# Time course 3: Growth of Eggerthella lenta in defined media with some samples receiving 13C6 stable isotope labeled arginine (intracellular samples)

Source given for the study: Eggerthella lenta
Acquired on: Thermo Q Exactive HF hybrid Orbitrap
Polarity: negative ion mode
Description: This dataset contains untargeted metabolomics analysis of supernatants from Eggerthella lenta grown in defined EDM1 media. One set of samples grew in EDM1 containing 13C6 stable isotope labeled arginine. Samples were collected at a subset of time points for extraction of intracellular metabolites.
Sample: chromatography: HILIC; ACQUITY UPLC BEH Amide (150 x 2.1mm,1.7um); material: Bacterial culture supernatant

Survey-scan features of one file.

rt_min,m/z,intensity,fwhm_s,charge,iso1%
5.94,190.9771,1.7e4,44,-,-
5.95,403.8317,2.0e4,32,-,-
5.96,187.8511,1.9e4,22,-,-
5.97,91.0202,4.8e4,11,-,-
5.97,187.9099,2.9e4,11,-,-
5.97,212.1338,2.0e4,13,-,-
5.97,189.9071,1.8e4,26,-,-
5.99,143.8651,1.3e5,70,-,-
5.99,197.9632,4.2e4,75,-,-
5.99,145.0700,1.4e4,50,-,-
5.99,162.8789,1.4e4,11,-,-
6.00,116.0717,1.1e5,18,-,-
6.00,187.8140,3.1e4,17,-,-
6.00,264.9475,2.3e4,67,-,-
6.00,212.0163,2.0e4,30,-,-
6.01,190.8587,3.8e4,73,1,23
6.01,189.8104,2.0e4,17,-,-
6.01,156.0303,1.7e4,15,-,-
6.01,139.8728,1.6e4,20,-,-
6.01,190.8812,1.4e4,17,-,-
6.03,240.9110,6.3e4,79,-,-
6.03,196.8943,1.5e4,41,-,-
6.04,190.8791,1.5e4,28,-,-
6.09,185.8657,1.5e5,72,-,-
6.09,174.9561,2.6e4,73,-,-
6.10,130.0509,1.4e5,8,-,-
6.11,187.8164,2.0e4,5,-,-
6.14,89.0245,1.3e5,5,-,-
6.14,170.9969,2.5e4,5,-,-
6.14,146.9722,1.6e4,23,-,-
6.15,102.0197,9.5e4,3,-,-
6.15,189.9053,1.9e4,14,-,-
6.15,200.0234,1.6e4,32,-,-
6.16,105.9894,1.0e5,15,-,-
6.16,219.0775,5.3e4,5,-,-
6.16,146.9987,1.4e4,44,-,-
6.18,240.0587,6.6e4,4,-,-
6.18,291.0560,2.7e4,3,-,-
6.18,323.0888,2.7e4,5,-,-
6.19,330.0694,1.5e5,4,1,11
6.19,165.0225,8.5e4,76,-,-
6.19,303.0503,6.9e4,4,-,-
6.19,90.9872,5.4e4,5,-,-
6.19,175.9813,4.7e4,4,-,-
6.19,335.0612,3.6e4,4,-,-
6.19,413.0043,3.3e4,5,-,-
6.19,172.9580,2.0e4,33,-,-
6.19,147.0048,1.7e4,4,-,-
6.19,384.8462,1.4e4,29,-,-
6.19,305.0474,1.4e4,4,-,-
6.19,138.9876,1.4e4,71,-,-
6.20,184.0323,1.7e5,3,-,-
6.20,279.0575,1.4e5,3,-,-
6.20,157.0134,1.0e5,3,-,-
6.20,252.0386,7.9e4,3,-,-
6.20,306.0765,7.7e4,3,-,-
6.20,254.0355,5.3e4,3,-,-
6.20,281.0546,4.2e4,3,-,-
6.20,97.9651,3.6e4,3,-,-
6.20,235.0297,3.3e4,3,-,-
6.20,129.9944,2.9e4,3,-,-
6.20,80.9749,2.8e4,5,-,-
6.20,227.0166,2.1e4,3,-,-
6.20,168.9810,1.8e4,26,-,-
6.20,191.0197,1.7e4,8,-,-
6.22,91.0194,5.3e4,14,-,-
6.22,113.0080,1.9e4,24,-,-
6.23,173.0043,2.8e4,45,-,-
6.24,112.9646,1.8e4,14,-,-
6.25,205.0982,3.5e4,3,-,-
6.27,219.0775,5.8e4,5,-,-
6.29,187.8510,2.2e4,9,-,-
6.30,130.0509,1.2e5,18,-,-
6.30,241.8991,1.1e5,19,-,-
6.30,116.0717,9.9e4,35,1,8
6.30,258.9160,8.1e4,73,-,-
6.30,129.9758,7.8e4,61,-,-
6.30,90.9880,5.3e4,16,-,-
6.30,102.9569,4.7e4,41,-,-
6.30,408.8234,4.5e4,52,-,-
6.30,189.8108,2.7e4,17,-,-
6.30,272.8831,1.4e4,27,-,-
6.32,386.8415,1.0e5,82,-,-
6.32,140.9861,6.3e4,23,-,-
6.32,90.9869,4.0e4,4,-,-
6.32,186.8976,3.5e4,19,-,-
6.32,187.9060,3.3e4,5,-,-
6.32,162.8761,2.6e4,9,-,-
6.32,316.8746,1.8e4,26,-,-
6.33,472.8342,1.5e4,29,-,-
6.34,160.8043,3.5e4,11,-,-
6.34,160.8499,1.5e4,7,-,-
6.38,171.1140,4.2e4,4,-,-
6.38,265.8775,2.2e4,20,-,-
6.39,122.9755,2.5e4,42,-,-
6.40,398.7946,2.9e4,20,-,-
6.40,180.9731,1.6e4,33,-,-
6.40,195.9060,1.6e4,18,-,-
6.41,187.8513,2.4e4,16,-,-
6.41,91.0080,1.7e4,7,-,-
